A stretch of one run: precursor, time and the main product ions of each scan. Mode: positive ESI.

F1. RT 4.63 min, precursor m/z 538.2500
very strong (above 50% of base peak): 148.0041,538.2518
medium (5-20%): 86.0966,395.2564,413.2664,484.2481,502.2249,520.2437
weak (below 5%): 136.0754,452.0711

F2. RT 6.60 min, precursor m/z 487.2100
very strong (above 50% of base peak): 186.9681,473.1967
strong (20-50%): 168.9580,204.9793,224.9848,242.9946,319.1945,337.2051,443.2537
medium (5-20%): 176.9928

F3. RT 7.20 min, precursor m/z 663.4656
very strong (above 50% of base peak): 663.4647
medium (5-20%): 86.0968,104.1071,130.0208,150.8575,289.3049,307.6985,337.2758,487.2841,636.9208

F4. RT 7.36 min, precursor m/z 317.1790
very strong (above 50% of base peak): 317.1786
weak (below 5%): 56.9652,91.0540,95.0851,105.0700,109.9382,119.0855,131.0854,267.2104,285.2218

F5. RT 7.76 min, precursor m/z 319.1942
very strong (above 50% of base peak): 319.1947
medium (5-20%): 56.9653
weak (below 5%): 84.9786,107.9485,250.3132

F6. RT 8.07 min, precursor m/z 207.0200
very strong (above 50% of base peak): 115.9643
strong (20-50%): 133.9749
medium (5-20%): 165.9915,184.0020
weak (below 5%): 113.9637,116.9722,142.9754,156.9916

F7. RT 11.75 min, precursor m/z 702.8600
very strong (above 50% of base peak): 90.9768,158.9644,226.9517
medium (5-20%): 362.9284
weak (below 5%): 123.9224,125.8689,297.0667,391.6891,405.8974,614.7291

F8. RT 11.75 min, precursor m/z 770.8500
very strong (above 50% of base peak): 158.9643,226.9518
strong (20-50%): 90.9767
medium (5-20%): 362.9260
weak (below 5%): 59.0496,195.9944,216.8986

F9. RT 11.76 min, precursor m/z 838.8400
very strong (above 50% of base peak): 226.9519
strong (20-50%): 90.9767,158.9643,362.9265
medium (5-20%): 430.9132
weak (below 5%): 227.9561,294.9369

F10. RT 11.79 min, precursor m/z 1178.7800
very strong (above 50% of base peak): 226.9519
strong (20-50%): 90.9767,158.9644
medium (5-20%): 362.9266,430.9148
weak (below 5%): 227.9554,294.9394,498.9033,566.8876

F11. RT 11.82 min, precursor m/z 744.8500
very strong (above 50% of base peak): 200.9525
strong (20-50%): 64.9778,336.9266
medium (5-20%): 158.9646,404.9178
weak (below 5%): 90.9769,226.9521,262.7614,278.0270

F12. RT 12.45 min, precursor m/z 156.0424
very strong (above 50% of base peak): 72.9375,113.9639,131.9744,156.0423
strong (20-50%): 74.0969,90.9478
medium (5-20%): 53.9396,126.9558,132.9590,144.9664

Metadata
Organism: Mus musculus
Acquired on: Q Exactive
Study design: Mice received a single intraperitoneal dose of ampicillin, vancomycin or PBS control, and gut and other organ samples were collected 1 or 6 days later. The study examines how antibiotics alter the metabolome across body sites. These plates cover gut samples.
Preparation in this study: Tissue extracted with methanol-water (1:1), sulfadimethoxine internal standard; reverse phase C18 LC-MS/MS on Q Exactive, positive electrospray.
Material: duodenum
Extract: methanol-water (1:1)
Method: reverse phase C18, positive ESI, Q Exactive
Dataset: ABX 3D Mouse Plates 1-16
